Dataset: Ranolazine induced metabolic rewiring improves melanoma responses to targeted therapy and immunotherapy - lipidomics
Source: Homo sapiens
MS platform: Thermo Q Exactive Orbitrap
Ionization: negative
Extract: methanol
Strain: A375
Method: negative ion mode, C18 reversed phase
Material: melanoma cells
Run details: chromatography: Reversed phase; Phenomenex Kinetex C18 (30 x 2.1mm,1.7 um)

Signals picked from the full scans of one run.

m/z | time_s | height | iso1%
137.060 | 43 | 8.5e3 | -
163.039 | 43 | 6.4e3 | -
218.006 | 43 | 6.3e4 | -
156.894 | 43 | 2.6e4 | -
200.137 | 43 | 1.0e4 | -
203.904 | 43 | 9.3e3 | -
174.066 | 43 | 8.8e3 | -
142.943 | 43 | 8.4e3 | -
241.224 | 43 | 7.8e3 | -
188.129 | 43 | 7.7e3 | -
301.906 | 44 | 1.6e4 | -
371.170 | 44 | 1.0e4 | -
166.098 | 44 | 1.7e4 | -
139.050 | 44 | 1.1e4 | -
218.999 | 44 | 8.0e3 | -
178.098 | 45 | 6.5e4 | -
439.136 | 45 | 2.9e4 | -
130.040 | 45 | 2.7e4 | -
157.097 | 45 | 2.0e4 | -
236.140 | 45 | 1.8e4 | -
269.151 | 45 | 1.6e4 | -
202.903 | 45 | 1.6e4 | -
152.071 | 45 | 1.5e4 | -
220.109 | 45 | 1.4e4 | -
355.177 | 45 | 1.2e4 | -
180.077 | 45 | 1.1e4 | -
186.113 | 45 | 1.0e4 | -
179.093 | 45 | 9.2e3 | -
175.087 | 45 | 8.7e3 | -
127.075 | 45 | 7.6e3 | -
129.055 | 45 | 9.3e4 | -
137.071 | 45 | 5.7e4 | -
153.102 | 45 | 5.1e4 | -
164.082 | 45 | 5.0e4 | -
150.066 | 45 | 4.8e4 | -
151.087 | 45 | 3.9e4 | -
140.071 | 45 | 3.8e4 | -
125.071 | 45 | 2.7e4 | -
181.098 | 45 | 2.5e4 | -
163.087 | 45 | 2.5e4 | -
148.051 | 45 | 2.2e4 | -
153.066 | 45 | 2.1e4 | -
132.056 | 45 | 2.1e4 | -
417.397 | 45 | 2.1e4 | -
222.124 | 45 | 1.9e4 | -
207.113 | 45 | 1.9e4 | -
417.102 | 45 | 1.9e4 | -
212.104 | 45 | 1.7e4 | -
193.098 | 45 | 1.5e4 | -
162.066 | 45 | 1.5e4 | -
160.973 | 45 | 1.4e4 | -
134.035 | 45 | 1.4e4 | -
136.050 | 45 | 1.4e4 | -
194.093 | 45 | 1.4e4 | -
216.124 | 45 | 1.3e4 | -
224.140 | 45 | 1.2e4 | -
174.946 | 45 | 1.2e4 | -
250.120 | 45 | 1.2e4 | -
165.102 | 45 | 1.1e4 | -
185.092 | 45 | 1.1e4 | -
254.959 | 45 | 1.1e4 | -
212.129 | 45 | 1.0e4 | -
228.168 | 45 | 9.9e3 | -
221.067 | 45 | 8.8e3 | -
239.067 | 45 | 8.2e3 | -
347.171 | 45 | 7.9e3 | -
213.908 | 45 | 3.4e4 | -
151.050 | 45 | 2.2e4 | -
416.921 | 45 | 2.0e4 | -
475.072 | 45 | 1.6e4 | -
176.959 | 45 | 1.5e4 | -
158.081 | 45 | 1.4e4 | -
203.093 | 45 | 1.3e4 | -
225.124 | 45 | 1.2e4 | -
251.059 | 45 | 1.2e4 | -
127.050 | 45 | 1.1e4 | -
229.011 | 45 | 1.0e4 | -
206.906 | 45 | 9.7e3 | -
420.130 | 46 | 9.8e4 | -
146.024 | 46 | 3.6e4 | -
126.055 | 46 | 2.1e4 | -
182.082 | 46 | 1.7e4 | -
141.066 | 46 | 1.6e4 | -
325.079 | 46 | 1.4e4 | -
235.134 | 46 | 1.3e4 | -
377.914 | 46 | 1.2e4 | -
177.102 | 46 | 1.1e4 | -
191.093 | 46 | 1.1e4 | -
194.937 | 46 | 9.8e3 | -
313.166 | 46 | 8.9e3 | -
242.184 | 46 | 7.9e3 | -
455.111 | 46 | 1.4e5 | -
395.108 | 46 | 1.0e5 | 27
209.129 | 46 | 1.9e4 | -
172.097 | 46 | 1.7e4 | -
182.093 | 46 | 1.4e4 | -
255.087 | 46 | 1.2e4 | -
221.958 | 46 | 1.2e4 | -
440.141 | 46 | 1.1e4 | -
251.092 | 46 | 7.1e4 | -
